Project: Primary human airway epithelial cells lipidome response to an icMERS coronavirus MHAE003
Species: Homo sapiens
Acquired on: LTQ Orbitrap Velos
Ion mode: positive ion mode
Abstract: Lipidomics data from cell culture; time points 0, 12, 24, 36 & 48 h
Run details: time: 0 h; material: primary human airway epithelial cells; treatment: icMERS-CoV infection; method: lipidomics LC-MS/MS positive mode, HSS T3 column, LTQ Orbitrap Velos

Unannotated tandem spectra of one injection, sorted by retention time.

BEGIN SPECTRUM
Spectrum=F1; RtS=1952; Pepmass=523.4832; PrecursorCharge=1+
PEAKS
(506.4460 100); (505.4096 38); (491.4811 2)
(487.5856 4); (465.4471 6); (463.4308 6)
(449.4331 3); (329.3461 4); (312.3299 6)
(311.3585 4)
END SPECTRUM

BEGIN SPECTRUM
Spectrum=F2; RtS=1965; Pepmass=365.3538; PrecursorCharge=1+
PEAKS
(348.2909 6); (347.3387 100); (329.3557 29)
(323.3849 5); (307.2622 14); (305.2867 6)
(289.3462 9); (267.1721 5); (239.1457 6)
(207.1231 7); (179.1952 6); (165.1405 6)
(155.1626 6); (151.1632 5)
END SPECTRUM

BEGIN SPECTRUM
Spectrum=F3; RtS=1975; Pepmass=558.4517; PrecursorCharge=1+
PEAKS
(541.5278 100); (540.5074 53); (539.7054 11)
(526.4878 7); (523.5425 12); (515.5259 14)
(514.5676 9); (513.4382 14); (500.4802 11)
(498.4484 15); (497.6624 13); (495.4566 24)
(473.5067 15); (458.9773 10)
END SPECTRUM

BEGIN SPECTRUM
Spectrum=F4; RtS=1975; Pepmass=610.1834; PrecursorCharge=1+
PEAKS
(489.0558 3); (418.9948 9); (415.0361 10)
(400.9840 10); (355.0696 100); (344.9763 5)
(299.0615 23); (285.0093 29); (281.0510 11)
(239.0947 17); (225.0430 3); (221.0840 24)
(167.0555 6); (149.0447 16)
END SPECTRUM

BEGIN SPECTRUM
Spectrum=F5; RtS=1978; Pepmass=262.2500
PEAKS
(253.7177 12); (245.2115 100); (227.2243 22)
(219.2635 37); (217.0760 10); (216.1335 17)
(206.1024 30); (204.2238 13); (203.2412 10)
(190.2282 21); (178.1081 15); (177.1602 16)
(139.1750 16); (135.1569 15)
END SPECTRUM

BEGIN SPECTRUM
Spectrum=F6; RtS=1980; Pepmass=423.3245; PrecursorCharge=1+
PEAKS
(406.2990 7); (405.4218 100); (404.4736 4)
(387.4079 7); (382.2697 19); (381.3166 4)
(377.4340 19); (375.4047 5); (367.4341 4)
(365.2521 4); (363.3769 9); (349.2527 4)
(140.0780 5); (99.1216 3)
END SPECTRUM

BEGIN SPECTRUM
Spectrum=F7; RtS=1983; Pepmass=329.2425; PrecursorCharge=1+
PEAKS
(312.1554 21); (311.0970 96); (298.3130 100)
(287.2477 12); (273.1726 21); (269.1508 11)
(268.3360 9); (267.0813 12); (259.2269 13)
(252.9920 26); (245.2287 10); (219.2520 15)
(217.0674 10); (199.0823 8)
END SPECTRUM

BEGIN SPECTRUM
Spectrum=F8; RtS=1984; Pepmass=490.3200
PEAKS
(490.3160 11); (434.2532 55); (433.2495 9)
(378.1903 100); (377.1873 39); (322.1278 8)
(321.1241 6)
END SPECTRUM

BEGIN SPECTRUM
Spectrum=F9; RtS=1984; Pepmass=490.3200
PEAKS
(473.4137 17); (472.4445 3); (434.9214 4)
(434.2973 100); (433.2775 21); (378.2125 9)
(377.2350 4)
END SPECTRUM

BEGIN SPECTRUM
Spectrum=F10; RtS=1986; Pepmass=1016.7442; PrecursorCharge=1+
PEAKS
(999.8475 10); (403.3448 2); (359.2516 8)
(315.3125 2); (271.2327 7); (228.1661 2)
(227.1908 100)
END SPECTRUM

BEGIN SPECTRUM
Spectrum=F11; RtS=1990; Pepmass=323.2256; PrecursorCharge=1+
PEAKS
(306.2698 16); (305.3131 100); (304.3202 7)
(267.3133 13); (263.3077 7); (239.1615 13)
(235.2678 6); (221.2092 6); (211.2604 8)
(155.1716 6); (151.1433 6); (123.0557 14)
(95.0583 5); (81.0300 6)
END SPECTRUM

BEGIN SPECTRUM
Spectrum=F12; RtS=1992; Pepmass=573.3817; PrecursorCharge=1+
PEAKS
(564.3773 21); (556.5066 24); (555.5581 100)
(554.5400 40); (544.9038 10); (538.3796 24)
(528.4941 12); (527.5545 13); (516.3826 18)
(515.4175 29); (513.5919 13); (510.5316 14)
(473.4653 12); (289.0709 12)
END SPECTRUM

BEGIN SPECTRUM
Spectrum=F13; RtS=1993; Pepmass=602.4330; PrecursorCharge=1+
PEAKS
(585.4651 18); (584.5816 32); (583.7524 9)
(567.4232 4); (566.6018 3); (559.5116 3)
(557.5078 4); (546.1324 5); (544.4747 5)
(542.4733 3); (539.4116 8); (526.5753 3)
(515.4069 100); (489.5577 4)
END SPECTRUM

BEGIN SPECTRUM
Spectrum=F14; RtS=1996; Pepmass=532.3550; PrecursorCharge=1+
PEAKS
(515.3625 47); (514.5026 100); (513.8495 26)
(497.5042 17); (496.5432 13); (489.3731 14)
(487.4363 26); (476.4118 71); (475.3321 18)
(474.5782 23); (473.4025 12); (469.4482 10)
(406.4478 19); (235.2028 12)
END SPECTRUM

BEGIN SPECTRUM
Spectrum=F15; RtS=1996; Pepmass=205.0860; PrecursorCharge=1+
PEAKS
(200.1062 3); (192.9947 3); (188.2244 8)
(187.1791 50); (170.0372 3); (163.1584 100)
(159.0855 10); (148.1172 13); (145.1244 5)
(135.1735 19); (123.0640 3); (109.1445 6)
(104.0822 3); (95.1312 4)
END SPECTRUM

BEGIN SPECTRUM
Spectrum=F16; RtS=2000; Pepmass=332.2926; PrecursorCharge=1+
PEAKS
(315.1844 77); (314.2488 100); (297.1778 16)
(290.1515 15); (287.1565 19); (275.1675 7)
(274.0208 10); (272.2228 9); (269.1836 11)
(220.1167 8); (206.2287 7); (205.1842 7)
(192.1161 9); (177.1880 11)
END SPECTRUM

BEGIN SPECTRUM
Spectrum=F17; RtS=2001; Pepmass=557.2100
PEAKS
(540.9640 3); (540.0793 100); (538.6426 14)
(524.5505 2); (499.3747 3); (493.4883 2)
(340.0357 11); (183.1040 11)
END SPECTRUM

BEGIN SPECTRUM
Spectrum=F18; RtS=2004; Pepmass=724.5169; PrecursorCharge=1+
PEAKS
(707.5648 6); (706.6464 10); (681.7881 4)
(665.5143 3); (626.6291 11); (625.6339 13)
(600.6738 4); (599.6096 4); (364.3619 3)
(361.3611 3); (255.2360 24); (210.1597 100)
(196.1297 7); (171.1713 8)
END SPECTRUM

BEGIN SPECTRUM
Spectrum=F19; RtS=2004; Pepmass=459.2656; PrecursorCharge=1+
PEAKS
(404.2067 100); (403.2032 23); (367.4132 3)
(348.1437 84); (347.1406 39); (292.0815 26)
(291.0780 21); (198.0396 3); (197.0358 6)
(175.0286 12); (158.0021 3); (137.0457 14)
(134.0020 6)
END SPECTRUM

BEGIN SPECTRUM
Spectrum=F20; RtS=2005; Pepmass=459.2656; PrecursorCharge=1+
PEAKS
(443.3503 3); (442.4278 5); (404.9327 4)
(404.2923 100); (403.3193 23)
END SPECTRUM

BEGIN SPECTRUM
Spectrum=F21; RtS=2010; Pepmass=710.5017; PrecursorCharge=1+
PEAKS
(693.5914 10); (692.6820 15); (691.9745 6)
(674.5608 7); (665.4954 6); (652.5616 6)
(651.6060 8); (650.5011 5); (647.6558 5)
(629.6165 12); (569.6700 14); (329.3387 6)
(196.1326 100); (195.0147 17)
END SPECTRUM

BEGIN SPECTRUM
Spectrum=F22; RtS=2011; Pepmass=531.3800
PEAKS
(522.7387 4); (475.2926 100); (475.2339 16)
(474.2843 28); (458.8714 5); (419.2331 42)
(419.1889 45); (418.2217 31); (363.1626 11)
(318.0886 5); (257.1719 5); (257.0264 5)
(216.0057 5); (176.9075 4)
END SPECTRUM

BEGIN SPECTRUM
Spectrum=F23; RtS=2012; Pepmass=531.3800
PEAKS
(513.4276 12); (486.5085 3); (475.3747 100)
(474.3569 13); (473.4800 5); (471.3027 4)
(419.2222 6); (418.4264 3)
END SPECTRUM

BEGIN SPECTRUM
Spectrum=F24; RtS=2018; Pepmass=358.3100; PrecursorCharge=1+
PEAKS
(341.3384 34); (340.3755 100); (323.2945 5)
(322.2841 4); (313.1984 16); (302.2149 9)
(300.1612 5); (298.2884 6); (296.3596 12)
(295.2035 10); (288.3569 4); (274.2850 10)
(273.2429 5); (245.2542 3)
END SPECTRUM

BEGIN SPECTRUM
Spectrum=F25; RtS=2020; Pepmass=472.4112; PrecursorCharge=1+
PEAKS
(455.4572 9); (454.4193 10); (427.1710 4)
(409.4639 5); (346.2140 100); (345.2382 47)
(252.2158 5); (251.2233 5)
END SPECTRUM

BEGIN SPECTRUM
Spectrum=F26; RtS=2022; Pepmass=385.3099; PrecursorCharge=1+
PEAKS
(368.4364 2); (367.3945 23); (329.3530 6)
(325.3362 8); (311.3607 2); (301.2729 2)
(273.2492 3); (259.2199 2); (217.1566 100)
(189.1161 10); (85.1125 2)
END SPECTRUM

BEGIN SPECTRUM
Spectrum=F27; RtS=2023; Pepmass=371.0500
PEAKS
(355.1173 4); (354.2339 2); (353.3843 46)
(352.4238 100); (339.3742 5); (335.3727 4)
(334.3766 15); (329.0436 18); (311.2945 4)
(295.0281 3); (195.0493 6); (123.1568 2)
(97.1314 2); (95.1089 3)
END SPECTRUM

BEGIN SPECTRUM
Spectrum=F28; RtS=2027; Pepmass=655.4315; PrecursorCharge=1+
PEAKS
(646.7253 16); (638.5493 53); (637.5779 100)
(636.9626 23); (623.6891 18); (619.5393 17)
(610.5928 29); (609.3279 23); (599.3776 31)
(597.4736 20); (595.4313 28); (592.7012 16)
(570.3818 42); (557.5272 20)
END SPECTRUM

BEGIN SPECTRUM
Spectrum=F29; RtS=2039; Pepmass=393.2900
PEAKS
(376.3159 24); (375.3766 100); (351.4289 15)
(335.3477 62); (281.1360 97); (280.1496 68)
(279.1267 20); (263.1746 17); (168.0767 16)
(167.0175 14); (151.0320 52); (149.9662 67)
(148.9657 71); (113.0624 30)
END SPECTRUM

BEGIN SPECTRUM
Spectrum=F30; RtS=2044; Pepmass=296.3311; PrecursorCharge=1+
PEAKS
(279.1973 48); (278.2357 100); (253.9382 14)
(239.2292 37); (236.2774 72); (221.2154 21)
(213.2117 64); (211.2379 12); (199.2189 20)
(198.1877 11); (196.2322 10); (182.1602 9)
(179.1753 21); (97.1185 32)
END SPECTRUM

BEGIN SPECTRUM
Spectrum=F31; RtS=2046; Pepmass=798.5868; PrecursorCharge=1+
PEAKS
(736.5778 3); (731.8607 3); (657.5012 5)
(629.1260 3); (615.5032 4); (613.4800 10)
(563.2578 3); (467.0477 3); (465.0442 3)
(444.9088 3); (275.9616 4); (207.9975 12)
(184.0731 100); (162.9556 4)
END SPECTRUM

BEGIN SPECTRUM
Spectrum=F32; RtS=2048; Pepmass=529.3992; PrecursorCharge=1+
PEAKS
(521.0032 8); (512.3129 42); (511.4356 77)
(493.4475 14); (483.6682 13); (474.3486 6)
(473.3188 100); (471.4304 17); (469.3604 26)
(466.4360 6); (455.3648 7); (444.2329 9)
(403.3638 10); (399.2578 10)
END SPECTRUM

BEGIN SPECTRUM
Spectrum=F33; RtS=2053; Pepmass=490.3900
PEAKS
(473.3991 100); (471.4348 3); (455.3756 16)
(454.3741 4); (434.3205 4); (432.4178 4)
(431.5222 3); (427.4318 4); (405.1081 4)
(391.2377 15); (329.1240 7); (305.2635 3)
(273.1606 29); (151.0831 5)
END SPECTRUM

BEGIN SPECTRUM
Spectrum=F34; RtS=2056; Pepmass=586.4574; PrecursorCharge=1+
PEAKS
(569.5758 75); (568.3986 100); (554.5430 17)
(551.5532 16); (550.6003 11); (541.8098 19)
(530.3666 47); (529.3574 27); (528.4813 18)
(526.4552 42); (523.4929 19); (502.2871 12)
(501.3523 44); (499.4153 31)
END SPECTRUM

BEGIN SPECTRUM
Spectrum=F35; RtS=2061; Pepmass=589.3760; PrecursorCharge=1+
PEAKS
(571.5458 100); (570.6555 15); (553.5626 11)
(544.4854 34); (533.4040 11); (532.6576 10)
(531.5184 59); (530.5479 79); (529.6252 45)
(529.0087 14); (526.5292 24); (515.5394 12)
(450.4119 16); (419.3614 12)
END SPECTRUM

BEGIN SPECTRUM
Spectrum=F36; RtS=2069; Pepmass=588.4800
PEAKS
(579.9236 18); (571.4704 48); (570.5468 86)
(569.9352 11); (553.5384 15); (552.5699 16)
(543.3709 92); (531.4558 11); (530.4957 100)
(504.2791 13); (503.2223 23); (483.4831 25)
(476.5108 15); (415.8724 14)
END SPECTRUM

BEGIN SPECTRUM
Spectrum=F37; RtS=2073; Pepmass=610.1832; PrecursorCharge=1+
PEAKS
(418.9951 11); (415.0361 9); (400.9847 10)
(373.0803 2); (355.0698 100); (344.9762 6)
(299.0615 25); (285.0095 38); (281.0510 13)
(239.0947 18); (225.0426 3); (221.0842 26)
(167.0553 7); (149.0448 18)
END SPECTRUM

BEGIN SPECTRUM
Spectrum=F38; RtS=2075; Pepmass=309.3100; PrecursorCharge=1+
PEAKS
(292.1208 38); (273.2643 37); (267.3106 17)
(252.1666 33); (251.2572 50); (249.2553 18)
(237.2810 21); (235.1885 50); (225.2577 55)
(197.1754 19); (193.1903 37); (165.1743 53)
(139.1852 17); (109.1305 100)
END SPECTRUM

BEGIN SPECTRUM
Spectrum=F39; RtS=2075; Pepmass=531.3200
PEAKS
(514.5378 4); (513.5522 30); (512.5522 19)
(496.4423 3); (476.2072 4); (475.3473 100)
(473.4405 5); (471.2594 3); (448.6590 3)
(447.4744 5); (419.4482 8); (293.2082 8)
(292.2263 16)
END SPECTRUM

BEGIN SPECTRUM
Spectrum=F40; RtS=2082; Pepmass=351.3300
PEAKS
(333.3336 100); (321.3065 8); (315.3882 12)
(305.3124 17); (295.2885 8); (267.2124 16)
(253.2637 11); (249.3058 12); (225.2503 9)
(221.1879 8); (207.1754 12); (197.1628 8)
(179.1343 9); (165.1686 7)
END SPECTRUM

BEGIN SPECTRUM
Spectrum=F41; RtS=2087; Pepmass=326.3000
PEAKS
(308.3031 4); (296.2951 3); (294.2792 13)
(284.2946 12); (268.2632 100); (256.2632 4)
(252.2683 6); (228.2320 4); (140.1069 4)
(111.1171 2); (109.1011 3); (97.1012 5)
(95.0855 4)
END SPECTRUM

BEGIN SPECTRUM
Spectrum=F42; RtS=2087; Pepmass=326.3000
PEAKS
(309.2774 3); (308.2962 14); (298.3600 3)
(294.3103 17); (290.3309 3); (284.2867 11)
(268.2905 91); (267.2711 100); (266.3309 4)
(249.2359 7); (228.2661 16); (167.1296 2)
(137.0877 4)
END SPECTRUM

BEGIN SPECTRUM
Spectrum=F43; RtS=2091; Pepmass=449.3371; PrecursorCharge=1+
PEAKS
(432.3117 8); (431.4166 100); (430.3897 5)
(417.4360 4); (413.4706 9); (405.2787 4)
(403.4738 7); (393.3467 11); (391.4362 11)
(389.4094 27); (376.3416 5); (375.3659 7)
(165.0544 5); (123.1326 12)
END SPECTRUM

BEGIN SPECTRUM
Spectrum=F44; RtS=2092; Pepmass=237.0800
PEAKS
(237.0831 13); (195.0360 100); (152.9890 2)
(134.9785 8); (116.9680 53)
END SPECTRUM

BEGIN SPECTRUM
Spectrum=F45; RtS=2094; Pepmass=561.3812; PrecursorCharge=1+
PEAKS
(544.5187 31); (543.5195 100); (542.8847 34)
(529.4600 19); (525.5085 14); (516.5273 32)
(515.5673 9); (505.5057 15); (503.5441 34)
(502.3927 11); (501.4422 36); (487.4732 11)
(475.5756 8); (441.4597 18)
END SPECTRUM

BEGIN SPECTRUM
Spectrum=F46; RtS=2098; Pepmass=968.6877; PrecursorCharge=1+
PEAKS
(283.2629 12); (227.2003 100); (171.1378 12)
END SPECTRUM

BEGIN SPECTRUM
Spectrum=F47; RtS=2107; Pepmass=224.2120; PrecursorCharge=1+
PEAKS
(207.2112 12); (206.2247 10); (182.1730 3)
(178.1141 3); (167.1351 30); (166.1447 4)
(164.1488 11); (153.1589 6); (152.1454 100)
(141.1530 5); (138.0987 71); (124.1184 75)
(113.0780 6); (110.0870 23)
END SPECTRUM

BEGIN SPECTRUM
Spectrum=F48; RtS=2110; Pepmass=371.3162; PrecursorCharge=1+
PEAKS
(355.3628 5); (354.3782 35); (336.3534 14)
(330.3130 12); (316.3625 6); (260.1888 100)
(259.1812 58); (242.2000 23); (241.2501 14)
(148.0167 10); (147.0273 25); (130.0254 13)
(129.0230 33); (111.0387 5)
END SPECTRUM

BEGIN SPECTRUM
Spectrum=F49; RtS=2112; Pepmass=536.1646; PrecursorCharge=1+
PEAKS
(503.1060 3); (415.0360 41); (359.0283 17)
(344.9760 20); (341.0178 6); (326.9644 2)
(299.0615 100); (281.0509 55); (239.0947 6)
(225.0431 4); (223.0633 10); (221.0840 10)
(167.0553 19); (149.0447 44)
END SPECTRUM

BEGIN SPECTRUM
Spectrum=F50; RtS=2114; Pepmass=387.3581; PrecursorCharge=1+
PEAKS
(370.3464 38); (369.3828 100); (368.6705 15)
(351.2363 14); (345.3321 8); (331.2115 23)
(329.2716 8); (327.2914 11); (303.1536 8)
(261.2548 6); (191.2054 8); (177.2235 7)
(163.2139 6); (149.1941 7)
END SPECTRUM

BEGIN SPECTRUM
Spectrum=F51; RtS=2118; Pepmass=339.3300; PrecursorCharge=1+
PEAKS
(322.2198 7); (321.3198 100); (307.3444 5)
(303.3305 20); (283.2985 8); (269.3185 6)
(265.2133 5); (255.2330 8); (239.2222 4)
(237.2329 4); (225.1699 9); (213.1608 4)
(199.2404 6); (137.1407 4)
END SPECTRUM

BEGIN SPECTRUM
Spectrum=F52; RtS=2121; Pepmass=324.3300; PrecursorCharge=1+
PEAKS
(307.3567 100); (306.3534 10); (268.3263 7)
(240.3054 12); (226.2492 6); (212.2646 6)
(170.2115 4); (149.1490 4); (139.1502 4)
(137.1814 4); (125.1206 5); (74.0707 10)
END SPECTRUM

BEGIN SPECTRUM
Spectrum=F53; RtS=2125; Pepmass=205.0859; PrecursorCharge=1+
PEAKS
(188.1215 13); (187.0740 52); (177.2223 36)
(174.9995 7); (164.1120 40); (163.1145 50)
(162.1308 13); (161.1429 9); (149.0111 100)
(147.9366 11); (147.1118 8); (145.0674 9)
(135.1218 32); (97.1265 5)
END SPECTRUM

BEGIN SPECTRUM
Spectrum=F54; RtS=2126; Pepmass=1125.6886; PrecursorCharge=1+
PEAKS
(1107.9065 62); (1094.4877 47); (1093.6079 57)
(1083.4453 94); (1081.7756 73); (1041.6447 49)
(1040.9319 61); (1038.6940 100); (1025.7683 55)
(963.6735 62); (947.7135 57); (861.4801 49)
(804.9760 47); (669.6924 47)
END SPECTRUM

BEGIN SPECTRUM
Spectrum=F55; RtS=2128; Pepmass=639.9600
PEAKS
(256.2349 12); (255.2315 99); (228.2037 9)
(227.2004 100); (155.0701 3); (133.0858 9)
(111.0439 2); (109.1011 3); (99.0440 4)
(95.0855 5)
END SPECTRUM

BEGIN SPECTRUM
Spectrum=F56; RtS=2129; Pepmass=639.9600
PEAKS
(623.6112 93); (622.6533 10); (621.6425 5)
(581.5912 10); (579.5369 3); (540.0127 3)
(535.5215 4); (385.2517 5); (371.3430 4)
(340.6810 3); (256.1961 19); (255.2382 100)
(228.1357 12); (227.1834 85)
END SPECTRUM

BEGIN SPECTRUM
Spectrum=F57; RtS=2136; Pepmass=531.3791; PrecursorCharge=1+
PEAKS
(514.5793 6); (513.5493 24); (512.9162 3)
(495.4357 3); (489.3546 8); (487.3868 3)
(476.2682 3); (475.2853 100); (473.5290 7)
(471.4962 4); (468.4979 2); (446.1003 3)
(429.4327 2); (419.3409 8)
END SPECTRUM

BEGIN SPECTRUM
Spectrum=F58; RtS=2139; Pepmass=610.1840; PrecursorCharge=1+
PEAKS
(489.0543 2); (418.9946 8); (415.0360 9)
(400.9841 9); (355.0696 100); (344.9763 5)
(299.0613 21); (285.0093 29); (281.0509 12)
(239.0947 16); (225.0431 2); (221.0840 23)
(167.0553 6); (149.0448 16)
END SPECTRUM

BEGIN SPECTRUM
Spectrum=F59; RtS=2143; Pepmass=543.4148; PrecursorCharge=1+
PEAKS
(526.4710 24); (525.5161 42); (511.5268 5)
(508.4554 12); (507.4443 6); (500.5465 8)
(488.3106 6); (487.3977 100); (485.4062 9)
(483.4643 13); (431.4313 14); (343.4059 9)
(340.4134 13); (281.2609 5)
END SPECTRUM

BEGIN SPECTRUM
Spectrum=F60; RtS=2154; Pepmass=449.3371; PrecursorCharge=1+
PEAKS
(433.2047 7); (432.4676 8); (431.4747 100)
(417.4679 15); (413.4471 12); (403.4129 6)
(393.3615 4); (391.4468 5); (389.4139 24)
(351.3593 4); (349.4054 4); (165.1329 6)
(123.0328 7); (109.0273 5)
END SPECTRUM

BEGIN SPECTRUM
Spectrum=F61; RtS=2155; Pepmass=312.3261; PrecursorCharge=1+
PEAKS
(295.3445 13); (294.2984 100); (284.3208 6)
(283.3181 6); (267.2846 6); (256.2599 14)
(254.2269 11); (252.2479 7); (242.2959 6)
(240.2637 9); (227.1674 8); (200.2107 5)
(178.1507 6); (118.0788 9)
END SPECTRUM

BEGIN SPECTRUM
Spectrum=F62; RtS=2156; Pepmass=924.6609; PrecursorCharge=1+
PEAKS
(283.2630 17); (227.2004 100); (171.1379 15)
(111.0440 2)
END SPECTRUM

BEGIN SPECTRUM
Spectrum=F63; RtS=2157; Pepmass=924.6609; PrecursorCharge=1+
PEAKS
(907.7531 11); (906.6121 3); (839.6615 4)
(283.3077 26); (227.7955 8); (227.1640 100)
END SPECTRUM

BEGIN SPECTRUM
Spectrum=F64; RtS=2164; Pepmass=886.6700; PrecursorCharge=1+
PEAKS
(255.2315 2); (229.2065 15); (228.2037 63)
(227.2004 100); (199.1689 3)
END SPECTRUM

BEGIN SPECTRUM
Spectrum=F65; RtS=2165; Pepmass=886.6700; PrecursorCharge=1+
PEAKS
(869.8085 19); (868.7479 9); (827.9199 3)
(801.5671 6); (799.6063 13); (795.5022 8)
(701.6973 8); (626.7205 7); (360.3067 4)
(271.3417 3); (255.2803 3); (229.1624 19)
(228.1655 62); (227.1822 100)
END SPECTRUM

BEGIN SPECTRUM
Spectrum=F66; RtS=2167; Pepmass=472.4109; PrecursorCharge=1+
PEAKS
(472.4108 33); (455.3570 100); (454.3343 85)
(437.4693 22); (417.5013 7); (416.3788 24)
(415.2011 9); (412.2059 15); (409.4801 18)
(387.2779 18); (346.3007 13); (328.2325 7)
(248.2230 27); (230.1686 10)
END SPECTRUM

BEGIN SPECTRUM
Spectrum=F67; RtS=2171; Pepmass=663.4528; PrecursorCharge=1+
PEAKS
(551.3289 20); (495.2648 80); (439.2027 100)
(383.1397 26); (327.0776 3)
END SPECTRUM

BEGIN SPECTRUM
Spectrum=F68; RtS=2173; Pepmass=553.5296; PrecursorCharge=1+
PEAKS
(536.5129 42); (535.5792 100); (534.7036 39)
(521.4946 11); (518.5021 10); (517.4604 17)
(508.5809 15); (497.3467 43); (496.4378 15)
(495.4916 35); (494.3917 11); (493.1204 21)
(469.0945 10); (296.3332 15)
END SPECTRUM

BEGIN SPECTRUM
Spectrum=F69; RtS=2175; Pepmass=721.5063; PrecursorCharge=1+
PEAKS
(704.6484 52); (703.6465 76); (702.7505 87)
(663.6232 100); (662.8508 38); (661.5795 54)
(647.5920 25); (623.6775 33); (608.6988 30)
(606.7328 58); (597.5552 26); (577.7092 28)
(507.9058 21); (184.0635 98)
END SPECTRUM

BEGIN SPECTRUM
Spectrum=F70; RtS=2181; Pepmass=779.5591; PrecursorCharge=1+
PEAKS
(762.7333 21); (761.6262 100); (736.2626 13)
(723.4336 13); (721.6587 31); (720.5677 28)
(719.6055 28); (716.6348 13); (694.4932 24)
(681.7656 28); (664.6835 19); (655.7101 20)
(609.3180 15); (576.9822 11)
END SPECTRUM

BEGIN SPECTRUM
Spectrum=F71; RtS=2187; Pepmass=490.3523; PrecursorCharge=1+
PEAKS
(481.2269 2); (473.3901 100); (472.4478 32)
(455.4313 26); (454.4447 5); (445.4543 2)
(431.3358 3); (430.3112 2); (405.0792 2)
(329.1658 11); (151.1084 9)
END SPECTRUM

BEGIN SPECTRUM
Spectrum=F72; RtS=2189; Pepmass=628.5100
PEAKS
(614.6665 16); (613.5831 9); (611.6590 7)
(599.6944 5); (573.4986 7); (557.6324 16)
(543.5634 43); (517.5065 81); (516.6131 4)
(500.5227 6); (487.5264 17); (475.5611 100)
(461.5019 10); (431.4122 52)
END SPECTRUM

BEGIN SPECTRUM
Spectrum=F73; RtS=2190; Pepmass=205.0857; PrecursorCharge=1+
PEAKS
(188.0447 42); (187.1600 43); (177.1170 18)
(163.1904 48); (162.1512 18); (161.1132 9)
(149.0877 100); (145.0177 21); (143.1893 12)
(134.1471 14); (122.9609 14); (109.1179 11)
(105.0151 9); (104.0690 9)
END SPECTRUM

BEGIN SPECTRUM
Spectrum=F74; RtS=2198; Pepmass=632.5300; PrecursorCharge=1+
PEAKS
(546.5327 14); (545.5526 7); (520.4791 100)
(519.5033 76); (518.5078 19); (490.4854 6)
(489.4798 4); (478.4862 4); (477.4506 7)
(476.4828 4); (463.4836 4); (434.4567 10)
(433.3835 14); (432.4068 9)
END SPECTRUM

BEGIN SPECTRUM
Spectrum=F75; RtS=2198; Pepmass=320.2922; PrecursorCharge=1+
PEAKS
(303.2163 67); (302.3119 100); (301.3130 58)
(292.2514 42); (284.2916 28); (276.2923 26)
(264.1478 22); (260.1860 24); (222.0465 20)
(207.1425 30); (170.0112 21); (149.1663 23)
(137.1269 49); (123.1286 39)
END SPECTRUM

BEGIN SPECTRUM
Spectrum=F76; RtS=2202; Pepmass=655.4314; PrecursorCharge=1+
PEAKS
(638.7738 51); (637.7403 100); (636.5774 19)
(619.7626 24); (609.7335 19); (599.5089 28)
(597.8022 46); (596.9767 31); (595.5869 42)
(592.6473 21); (570.2289 32); (543.5986 19)
(539.5669 28); (535.5964 22)
END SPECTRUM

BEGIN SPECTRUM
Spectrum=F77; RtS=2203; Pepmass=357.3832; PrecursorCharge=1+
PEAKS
(339.3492 8); (313.3434 2); (312.3647 100)
END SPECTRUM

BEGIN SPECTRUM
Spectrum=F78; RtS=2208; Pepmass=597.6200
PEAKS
(580.4613 6); (579.4645 100); (505.3679 37)
(489.3769 41); (487.3686 25); (475.3430 9)
(383.3070 7); (341.1430 10); (300.2965 35)
(299.3102 64); (298.3133 36); (255.2333 3)
(251.0760 11); (201.1023 4)
END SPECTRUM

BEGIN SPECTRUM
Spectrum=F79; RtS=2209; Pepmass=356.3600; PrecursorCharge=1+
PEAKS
(339.3404 20); (326.3185 4); (321.3555 3)
(314.3508 3); (311.3786 10); (301.2666 3)
(300.3753 100); (269.1507 3); (268.1288 5)
(213.2617 3); (184.2261 17); (176.1781 3)
(104.1023 6); (103.1310 4)
END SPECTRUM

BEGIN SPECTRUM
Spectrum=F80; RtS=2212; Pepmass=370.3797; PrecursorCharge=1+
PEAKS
(353.3606 6); (353.0425 2); (329.0071 5)
(310.9963 7); (285.0096 4); (268.9499 7)
(195.0359 100); (192.8970 3); (159.0151 2)
(118.9837 3); (116.9679 23)
END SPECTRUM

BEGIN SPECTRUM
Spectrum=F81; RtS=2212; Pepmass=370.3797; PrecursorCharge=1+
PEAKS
(355.1697 100); (354.4092 9); (353.3377 86)
(335.3871 8); (329.0722 50); (311.1971 11)
(295.1628 10); (287.2336 9); (259.2027 44)
(245.1588 5); (241.1956 14); (194.9908 14)
(147.1173 10); (129.0945 11)
END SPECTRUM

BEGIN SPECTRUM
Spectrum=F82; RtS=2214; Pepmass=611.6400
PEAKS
(357.0673 19); (356.0699 100); (355.0698 76)
(300.0615 19); (299.0614 27); (286.0094 32)
(285.0093 44); (281.0510 14); (240.0950 13)
(239.0948 21); (222.0845 15); (221.0840 34)
(167.0555 13); (149.0447 30)
END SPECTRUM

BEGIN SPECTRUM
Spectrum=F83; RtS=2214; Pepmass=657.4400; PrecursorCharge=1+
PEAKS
(641.9453 75); (609.9621 79); (603.7894 70)
(553.0939 97); (528.6582 70); (232.1554 74)
(193.1636 71); (122.1054 72); (109.1001 100)
(106.9261 73)
END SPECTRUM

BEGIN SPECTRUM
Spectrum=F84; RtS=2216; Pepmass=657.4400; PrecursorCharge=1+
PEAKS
(640.5875 42); (639.5872 100); (622.7643 18)
(621.6890 23); (614.5014 16); (611.4139 15)
(601.5384 20); (599.6328 59); (598.5945 19)
(597.6026 48); (559.6094 53); (538.5139 16)
(537.6149 89); (487.0242 17)
END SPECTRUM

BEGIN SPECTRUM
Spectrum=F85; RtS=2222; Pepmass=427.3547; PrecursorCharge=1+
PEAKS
(410.3687 22); (409.3920 79); (371.3123 17)
(367.3933 16); (327.2206 16); (315.2564 33)
(309.3590 27); (308.3312 20); (287.2726 28)
(269.2106 100); (267.3234 13); (185.0886 12)
(183.1420 23); (129.0383 24)
END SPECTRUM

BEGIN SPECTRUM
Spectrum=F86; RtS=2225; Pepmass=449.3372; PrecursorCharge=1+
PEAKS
(447.5168 3); (433.1795 4); (432.5101 8)
(431.4301 100); (419.4987 5); (413.4106 10)
(405.4132 4); (403.4213 3); (393.2749 6)
(391.3629 9); (389.3881 12); (165.1215 3)
(123.1373 6); (109.1438 4)
END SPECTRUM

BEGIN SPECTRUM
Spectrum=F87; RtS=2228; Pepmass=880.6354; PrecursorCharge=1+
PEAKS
(283.2633 12); (227.2007 100); (171.1381 12)
(111.0442 2)
END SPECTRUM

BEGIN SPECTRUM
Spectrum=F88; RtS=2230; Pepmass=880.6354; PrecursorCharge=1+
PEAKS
(863.7125 10); (862.6903 2); (283.2796 18)
(227.1932 100)
END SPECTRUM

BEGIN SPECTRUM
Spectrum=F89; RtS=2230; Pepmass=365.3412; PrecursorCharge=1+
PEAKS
(365.3375 62); (165.1637 31); (155.1066 30)
(151.1480 55); (151.1116 30); (137.1323 57)
(137.0959 41); (127.0753 34); (123.1167 78)
(123.0804 29); (113.0597 100); (109.1011 77)
(97.1011 30); (95.0855 48)
END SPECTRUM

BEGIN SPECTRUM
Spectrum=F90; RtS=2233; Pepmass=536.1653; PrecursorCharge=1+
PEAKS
(415.0361 13); (359.0280 13); (344.9760 38)
(341.0175 6); (326.9656 3); (299.0615 100)
(283.0302 3); (281.0509 54); (239.0947 7)
(225.0425 9); (223.0632 8); (221.0842 11)
(167.0553 22); (149.0447 61)
END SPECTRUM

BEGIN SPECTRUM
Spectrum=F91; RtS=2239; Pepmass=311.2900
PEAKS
(294.3040 8); (293.2552 100); (275.2755 20)
(255.2206 6); (251.2031 8); (227.2395 6)
(219.1857 6); (213.2452 10); (199.1447 6)
(185.1619 5); (171.1817 5); (137.1696 4)
(123.1261 4); (111.1435 4)
END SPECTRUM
